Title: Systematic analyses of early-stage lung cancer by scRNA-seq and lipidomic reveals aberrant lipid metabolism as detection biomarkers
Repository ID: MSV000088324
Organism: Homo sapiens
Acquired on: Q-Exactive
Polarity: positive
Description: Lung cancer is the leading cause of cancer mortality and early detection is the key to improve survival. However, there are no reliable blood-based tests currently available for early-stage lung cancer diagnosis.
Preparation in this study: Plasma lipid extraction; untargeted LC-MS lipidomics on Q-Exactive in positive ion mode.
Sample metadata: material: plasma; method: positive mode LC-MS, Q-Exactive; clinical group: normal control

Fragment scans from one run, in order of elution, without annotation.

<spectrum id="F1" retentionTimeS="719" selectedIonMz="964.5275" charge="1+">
<mz_values>828.5558 184.0739 829.5551 645.4872 86.0973 146.9822 91.9287 91.9349 646.4882 769.4776 125.0004 71.0738 964.5317 565.3857 643.0291 409.7444 895.9701 328.8628</mz_values>
<intensity_values>100 91 48 44 39 38 29 11 10 9 7 7 5 5 5 5 4 4</intensity_values>
</spectrum>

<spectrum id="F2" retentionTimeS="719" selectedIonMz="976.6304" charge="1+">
<mz_values>184.0740 918.5800 86.0972 125.0005 91.9302 919.5859 185.0776</mz_values>
<intensity_values>100 26 20 11 8 8 3</intensity_values>
</spectrum>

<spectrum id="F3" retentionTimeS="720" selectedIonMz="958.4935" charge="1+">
<mz_values>184.0740 86.0972 900.4478 125.0003 958.5016 899.4552 91.9292 146.9825 900.6082</mz_values>
<intensity_values>100 26 18 11 11 4 4 4 3</intensity_values>
</spectrum>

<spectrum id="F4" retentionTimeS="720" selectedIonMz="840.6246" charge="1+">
<mz_values>184.0739 86.0972 782.5714 125.0003 783.5746 185.0774 60.0817</mz_values>
<intensity_values>100 16 13 9 5 3 3</intensity_values>
</spectrum>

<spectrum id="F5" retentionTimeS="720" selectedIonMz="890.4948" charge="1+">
<mz_values>184.0740 86.0973 125.0004 832.5955 84.9120 185.0773 91.9316</mz_values>
<intensity_values>100 22 10 6 4 4 3</intensity_values>
</spectrum>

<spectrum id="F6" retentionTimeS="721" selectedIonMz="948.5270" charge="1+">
<mz_values>184.0741 86.0972 125.0003 185.0767 828.5461 146.9824</mz_values>
<intensity_values>100 20 10 6 5 3</intensity_values>
</spectrum>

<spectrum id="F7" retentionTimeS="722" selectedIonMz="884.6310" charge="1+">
<mz_values>184.0740 86.0973 826.5744 125.0007 827.5742 185.0773</mz_values>
<intensity_values>100 18 16 8 6 5</intensity_values>
</spectrum>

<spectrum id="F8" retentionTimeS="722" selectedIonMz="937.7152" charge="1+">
<mz_values>184.0740 806.5710 86.0973 125.0003 91.9306 132.9056 807.5703</mz_values>
<intensity_values>100 23 22 12 12 9 8</intensity_values>
</spectrum>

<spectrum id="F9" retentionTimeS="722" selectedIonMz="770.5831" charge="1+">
<mz_values>184.0740 86.0972 125.0003 91.9337</mz_values>
<intensity_values>100 22 10 6</intensity_values>
</spectrum>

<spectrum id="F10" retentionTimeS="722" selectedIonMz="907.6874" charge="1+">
<mz_values>184.0741 86.0972 806.5720 125.0002 807.5762</mz_values>
<intensity_values>100 24 12 12 3</intensity_values>
</spectrum>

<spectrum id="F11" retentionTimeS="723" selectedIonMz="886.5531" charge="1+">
<mz_values>184.0740 86.0973 828.5259 125.0005 645.4860 146.9822 829.5279 185.0778 91.9296</mz_values>
<intensity_values>100 22 14 9 5 5 4 4 4</intensity_values>
</spectrum>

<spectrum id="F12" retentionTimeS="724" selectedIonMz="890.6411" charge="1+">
<mz_values>184.0740 86.0973 125.0005 832.5924 185.0774 84.9121</mz_values>
<intensity_values>100 21 13 9 5 3</intensity_values>
</spectrum>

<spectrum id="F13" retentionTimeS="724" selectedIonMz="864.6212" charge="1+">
<mz_values>184.0740 86.0973 806.5718 125.0004 807.5751 185.0774</mz_values>
<intensity_values>100 16 13 7 4 3</intensity_values>
</spectrum>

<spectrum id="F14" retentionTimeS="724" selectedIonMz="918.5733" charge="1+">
<mz_values>184.0739 86.0973 918.5780 125.0004 185.0776</mz_values>
<intensity_values>100 18 15 11 4</intensity_values>
</spectrum>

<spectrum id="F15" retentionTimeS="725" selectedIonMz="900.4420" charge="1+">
<mz_values>184.0740 86.0973 125.0003 900.4438 185.0777 91.9291</mz_values>
<intensity_values>100 20 11 8 5 3</intensity_values>
</spectrum>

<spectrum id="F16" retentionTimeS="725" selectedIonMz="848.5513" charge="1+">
<mz_values>184.0739 86.0972 146.9825 848.5549 629.5144 789.4750 91.9332 125.0001 630.5161 95.0863 81.0705</mz_values>
<intensity_values>100 39 28 27 25 16 9 8 7 3 3</intensity_values>
</spectrum>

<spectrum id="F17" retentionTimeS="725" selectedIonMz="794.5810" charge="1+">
<mz_values>184.0739 86.0973 125.0005</mz_values>
<intensity_values>100 20 11</intensity_values>
</spectrum>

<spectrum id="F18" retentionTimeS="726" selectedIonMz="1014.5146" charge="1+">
<mz_values>184.0740 86.0973 1014.5131 125.0004 185.0776 978.5333 91.9343 91.9281</mz_values>
<intensity_values>100 23 15 14 6 4 3 3</intensity_values>
</spectrum>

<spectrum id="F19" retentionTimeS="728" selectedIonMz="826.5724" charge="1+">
<mz_values>184.0739 86.0973 826.5746 125.0004</mz_values>
<intensity_values>100 17 12 9</intensity_values>
</spectrum>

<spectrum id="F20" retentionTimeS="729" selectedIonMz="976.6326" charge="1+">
<mz_values>184.0740 918.5779 86.0972 125.0004 919.5815 185.0769</mz_values>
<intensity_values>100 23 17 10 8 4</intensity_values>
</spectrum>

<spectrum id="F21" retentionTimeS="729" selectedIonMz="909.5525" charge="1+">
<mz_values>184.0740 283.0196 909.5491 86.0972 125.0002 91.9301 649.5147 852.5821 91.0549 71.0864 81.0707</mz_values>
<intensity_values>100 61 24 20 12 9 8 5 5 5 4</intensity_values>
</spectrum>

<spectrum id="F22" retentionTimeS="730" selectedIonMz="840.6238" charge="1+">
<mz_values>184.0740 86.0973 782.5719 125.0004 783.5740 185.0777 60.0818</mz_values>
<intensity_values>100 16 15 8 6 3 3</intensity_values>
</spectrum>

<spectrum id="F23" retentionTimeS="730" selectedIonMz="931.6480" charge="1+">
<mz_values>184.0740 86.0973 125.0003 286.9915 91.9318 654.5558 653.5516 185.0770</mz_values>
<intensity_values>100 17 12 8 6 6 5 4</intensity_values>
</spectrum>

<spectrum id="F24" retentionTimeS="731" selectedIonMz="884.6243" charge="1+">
<mz_values>184.0739 826.5743 86.0973 125.0004 827.5779 884.6125</mz_values>
<intensity_values>100 19 15 8 6 3</intensity_values>
</spectrum>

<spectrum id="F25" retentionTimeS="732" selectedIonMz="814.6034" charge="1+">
<mz_values>184.0740 86.0972 125.0005 756.5574 60.0816 185.0777</mz_values>
<intensity_values>100 19 10 9 4 4</intensity_values>
</spectrum>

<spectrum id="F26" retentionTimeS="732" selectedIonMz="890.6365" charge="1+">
<mz_values>184.0739 86.0973 832.5893 125.0004 833.5914 185.0773</mz_values>
<intensity_values>100 17 12 10 5 3</intensity_values>
</spectrum>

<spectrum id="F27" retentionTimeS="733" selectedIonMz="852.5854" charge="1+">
<mz_values>184.0739 86.0973 125.0004 852.5966 60.0817 816.6121 784.5864 185.0776</mz_values>
<intensity_values>100 19 11 4 4 3 3 3</intensity_values>
</spectrum>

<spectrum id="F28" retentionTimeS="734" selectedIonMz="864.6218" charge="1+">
<mz_values>184.0738 86.0972 806.5706 125.0003 807.5753 60.0817</mz_values>
<intensity_values>100 17 17 9 5 3</intensity_values>
</spectrum>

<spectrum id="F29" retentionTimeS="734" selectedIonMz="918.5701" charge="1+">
<mz_values>184.0739 86.0972 125.0003 918.5781 185.0777 899.6181</mz_values>
<intensity_values>100 20 12 11 4 3</intensity_values>
</spectrum>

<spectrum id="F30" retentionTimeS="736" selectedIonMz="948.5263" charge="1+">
<mz_values>184.0739 86.0972 125.0004 948.5292 185.0776</mz_values>
<intensity_values>100 18 11 9 4</intensity_values>
</spectrum>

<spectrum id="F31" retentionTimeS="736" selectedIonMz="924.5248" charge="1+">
<mz_values>184.0739 86.0973 125.0004 924.5306 185.0776</mz_values>
<intensity_values>100 20 12 11 7</intensity_values>
</spectrum>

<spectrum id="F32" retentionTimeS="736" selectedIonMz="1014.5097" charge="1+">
<mz_values>184.0740 86.0973 125.0003 1014.5203 185.0771</mz_values>
<intensity_values>100 21 12 11 5</intensity_values>
</spectrum>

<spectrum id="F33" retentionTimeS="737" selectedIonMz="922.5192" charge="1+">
<mz_values>184.0739 86.0972 125.0003 922.5305 185.0774</mz_values>
<intensity_values>100 21 12 11 4</intensity_values>
</spectrum>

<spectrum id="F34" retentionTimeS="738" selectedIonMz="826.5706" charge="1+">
<mz_values>184.0740 86.0973 826.5747 125.0003 60.0817 185.0777</mz_values>
<intensity_values>100 21 12 10 4 3</intensity_values>
</spectrum>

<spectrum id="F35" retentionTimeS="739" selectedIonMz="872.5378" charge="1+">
<mz_values>184.0739 86.0972 804.5547 146.9823 125.0003 805.5551 621.4853 91.9324 185.0771</mz_values>
<intensity_values>100 31 21 18 13 9 9 8 8</intensity_values>
</spectrum>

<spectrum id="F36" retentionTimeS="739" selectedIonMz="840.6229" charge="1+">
<mz_values>184.0739 86.0972 782.5707 125.0004 783.5754</mz_values>
<intensity_values>100 15 14 8 5</intensity_values>
</spectrum>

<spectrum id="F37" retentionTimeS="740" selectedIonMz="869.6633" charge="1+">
<mz_values>184.0739 86.0972 125.0002 185.0774 782.5712 810.5992 91.9298</mz_values>
<intensity_values>100 22 12 8 8 4 4</intensity_values>
</spectrum>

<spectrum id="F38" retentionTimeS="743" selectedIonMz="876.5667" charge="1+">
<mz_values>184.0740 86.0972 125.0004 876.5767 185.0780</mz_values>
<intensity_values>100 18 11 7 3</intensity_values>
</spectrum>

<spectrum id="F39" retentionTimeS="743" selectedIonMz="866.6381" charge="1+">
<mz_values>184.0740 86.0973 808.5876 125.0004 809.5909 60.0818 185.0778</mz_values>
<intensity_values>100 16 13 9 5 3 3</intensity_values>
</spectrum>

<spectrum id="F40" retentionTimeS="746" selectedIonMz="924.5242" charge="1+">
<mz_values>184.0739 86.0972 924.5265 125.0003 185.0773</mz_values>
<intensity_values>100 20 13 13 6</intensity_values>
</spectrum>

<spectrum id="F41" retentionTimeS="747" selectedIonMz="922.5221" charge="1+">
<mz_values>184.0739 86.0973 922.5280 125.0003 185.0772</mz_values>
<intensity_values>100 19 14 13 4</intensity_values>
</spectrum>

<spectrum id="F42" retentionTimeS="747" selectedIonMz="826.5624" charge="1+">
<mz_values>184.0739 86.0972 826.5721 125.0002 130.1600 185.0775 60.0816</mz_values>
<intensity_values>100 18 11 9 5 5 3</intensity_values>
</spectrum>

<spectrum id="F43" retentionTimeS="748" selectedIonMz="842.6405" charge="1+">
<mz_values>184.0738 86.0972 784.5861 125.0003 785.5898 185.0774 60.0817</mz_values>
<intensity_values>100 17 12 9 5 4 3</intensity_values>
</spectrum>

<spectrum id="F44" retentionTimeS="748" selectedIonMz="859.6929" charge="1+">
<mz_values>184.0739 86.0972 125.0003 185.0774 758.5726 60.0818</mz_values>
<intensity_values>100 17 11 7 4 3</intensity_values>
</spectrum>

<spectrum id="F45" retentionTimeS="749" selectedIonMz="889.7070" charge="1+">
<mz_values>184.0740 86.0973 758.5710 125.0002 759.5753 629.5510</mz_values>
<intensity_values>100 17 15 8 6 3</intensity_values>
</spectrum>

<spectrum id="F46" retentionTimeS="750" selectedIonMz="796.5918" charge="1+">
<mz_values>184.0739 86.0972 125.0002 796.5930 185.0775 60.0817</mz_values>
<intensity_values>100 21 10 7 4 3</intensity_values>
</spectrum>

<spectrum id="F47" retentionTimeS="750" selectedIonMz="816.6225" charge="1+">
<mz_values>184.0739 758.5712 86.0973 125.0004 759.5746 60.0818 185.0775</mz_values>
<intensity_values>100 21 15 9 6 3 3</intensity_values>
</spectrum>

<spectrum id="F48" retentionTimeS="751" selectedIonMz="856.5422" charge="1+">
<mz_values>184.0739 86.0972 125.0003 784.5884 60.0817 856.5397 185.0779</mz_values>
<intensity_values>100 19 11 7 3 3 3</intensity_values>
</spectrum>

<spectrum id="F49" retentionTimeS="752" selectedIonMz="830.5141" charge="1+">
<mz_values>184.0739 86.0972 125.0003 146.9823 185.0776 60.0817</mz_values>
<intensity_values>100 21 10 5 4 3</intensity_values>
</spectrum>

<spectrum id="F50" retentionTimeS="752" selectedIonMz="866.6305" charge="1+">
<mz_values>184.0740 86.0973 808.5868 125.0003 809.5856 185.0780 60.0818</mz_values>
<intensity_values>100 16 14 8 5 3 3</intensity_values>
</spectrum>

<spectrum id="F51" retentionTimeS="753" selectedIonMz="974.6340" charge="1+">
<mz_values>184.0740 86.0973 974.6450 125.0005 98.9849 185.0772</mz_values>
<intensity_values>100 21 14 12 5 4</intensity_values>
</spectrum>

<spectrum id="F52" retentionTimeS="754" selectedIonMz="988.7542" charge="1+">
<mz_values>311.2954 988.7672 184.0742 91.9338 312.2982 71.0863 91.9274 85.1019 86.0971</mz_values>
<intensity_values>100 42 24 12 12 11 7 3 3</intensity_values>
</spectrum>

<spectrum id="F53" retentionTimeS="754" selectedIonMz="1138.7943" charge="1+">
<mz_values>267.1235 163.1123 323.1864 107.0498 415.1780 527.3018 545.3124 489.2511 471.2393 219.1750 255.1389 199.0765 841.4527 149.0601 184.0742 83.0500 823.4419 879.5009</mz_values>
<intensity_values>100 52 47 33 32 29 27 25 24 23 20 19 19 16 15 13 13 12</intensity_values>
</spectrum>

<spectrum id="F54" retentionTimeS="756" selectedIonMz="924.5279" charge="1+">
<mz_values>184.0739 86.0973 125.0004 924.5250 185.0779</mz_values>
<intensity_values>100 21 13 13 5</intensity_values>
</spectrum>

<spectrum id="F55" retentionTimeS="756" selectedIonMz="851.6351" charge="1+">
<mz_values>184.0740 86.0973 125.0003 146.9823 95.0861 185.0778 793.5933 71.0865 91.9309 597.4847</mz_values>
<intensity_values>100 21 10 8 4 3 3 3 3 3</intensity_values>
</spectrum>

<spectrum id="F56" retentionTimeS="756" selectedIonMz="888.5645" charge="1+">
<mz_values>184.0739 830.5234 86.0972 125.0003 831.5286 91.9305 185.0777 104.1077</mz_values>
<intensity_values>100 18 17 9 5 3 3 3</intensity_values>
</spectrum>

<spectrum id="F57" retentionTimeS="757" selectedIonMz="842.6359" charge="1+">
<mz_values>184.0739 86.0972 784.5866 125.0004 785.5898 60.0818 185.0776</mz_values>
<intensity_values>100 17 12 8 4 3 3</intensity_values>
</spectrum>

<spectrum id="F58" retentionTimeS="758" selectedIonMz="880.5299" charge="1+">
<mz_values>184.0740 86.0973 125.0004 185.0773 91.9312</mz_values>
<intensity_values>100 20 12 7 3</intensity_values>
</spectrum>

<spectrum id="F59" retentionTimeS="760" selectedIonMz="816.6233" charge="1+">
<mz_values>184.0739 758.5711 86.0972 125.0003 759.5745 185.0777</mz_values>
<intensity_values>100 15 14 8 5 3</intensity_values>
</spectrum>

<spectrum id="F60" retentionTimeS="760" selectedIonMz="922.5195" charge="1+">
<mz_values>184.0740 86.0973 125.0003 922.5274 185.0773 91.9313 146.9819</mz_values>
<intensity_values>100 22 11 11 5 5 3</intensity_values>
</spectrum>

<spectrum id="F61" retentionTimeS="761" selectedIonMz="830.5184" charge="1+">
<mz_values>184.0739 86.0972 125.0003 830.5292 146.9821 60.0817</mz_values>
<intensity_values>100 23 12 9 4 4</intensity_values>
</spectrum>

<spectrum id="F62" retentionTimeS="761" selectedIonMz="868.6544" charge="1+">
<mz_values>184.0739 86.0972 810.6013 125.0004 811.6047 185.0777</mz_values>
<intensity_values>100 15 14 8 5 4</intensity_values>
</spectrum>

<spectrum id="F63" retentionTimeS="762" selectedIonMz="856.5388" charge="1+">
<mz_values>184.0739 86.0973 125.0004 185.0775 60.0817</mz_values>
<intensity_values>100 19 10 6 4</intensity_values>
</spectrum>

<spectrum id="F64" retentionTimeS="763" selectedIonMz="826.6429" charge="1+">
<mz_values>184.0739 86.0972 768.5912 125.0004 185.0772 769.5945 60.0817</mz_values>
<intensity_values>100 17 11 9 4 4 3</intensity_values>
</spectrum>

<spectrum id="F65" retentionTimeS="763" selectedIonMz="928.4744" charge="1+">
<mz_values>184.0739 86.0973 125.0004 928.4729 185.0776</mz_values>
<intensity_values>100 23 13 12 5</intensity_values>
</spectrum>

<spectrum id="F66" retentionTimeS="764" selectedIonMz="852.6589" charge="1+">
<mz_values>184.0738 86.0972 794.6070 125.0003 795.6108 185.0772</mz_values>
<intensity_values>100 15 14 7 4 4</intensity_values>
</spectrum>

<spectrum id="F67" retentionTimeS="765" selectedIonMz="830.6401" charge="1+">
<mz_values>184.0739 86.0972 772.5884 125.0004 773.5909 185.0772</mz_values>
<intensity_values>100 16 11 9 4 4</intensity_values>
</spectrum>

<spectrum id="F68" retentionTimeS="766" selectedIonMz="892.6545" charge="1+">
<mz_values>184.0739 834.6027 86.0973 125.0003 835.6073</mz_values>
<intensity_values>100 19 16 10 7</intensity_values>
</spectrum>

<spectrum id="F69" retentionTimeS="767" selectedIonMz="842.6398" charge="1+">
<mz_values>184.0740 86.0973 784.5872 125.0004 785.5889 60.0818 185.0772</mz_values>
<intensity_values>100 16 15 7 5 3 3</intensity_values>
</spectrum>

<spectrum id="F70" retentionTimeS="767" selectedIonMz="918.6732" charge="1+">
<mz_values>184.0740 86.0973 125.0004 860.6229 861.6238 185.0774</mz_values>
<intensity_values>100 20 11 10 5 5</intensity_values>
</spectrum>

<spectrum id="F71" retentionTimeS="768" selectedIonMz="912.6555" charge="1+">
<mz_values>184.0739 854.6052 86.0972 125.0003 855.6100 185.0777</mz_values>
<intensity_values>100 18 16 9 5 3</intensity_values>
</spectrum>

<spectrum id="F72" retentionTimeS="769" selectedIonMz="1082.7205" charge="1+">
<mz_values>88.1129 1082.7246 184.0737 341.3055 91.9341</mz_values>
<intensity_values>100 19 5 3 3</intensity_values>
</spectrum>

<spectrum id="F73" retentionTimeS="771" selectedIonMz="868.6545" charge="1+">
<mz_values>184.0739 86.0972 810.6023 125.0004 811.6078 185.0774</mz_values>
<intensity_values>100 17 17 8 6 4</intensity_values>
</spectrum>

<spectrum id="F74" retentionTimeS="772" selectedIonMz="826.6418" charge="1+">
<mz_values>184.0739 86.0973 768.5922 125.0003 769.5964 185.0774 60.0818</mz_values>
<intensity_values>100 18 13 9 5 4 3</intensity_values>
</spectrum>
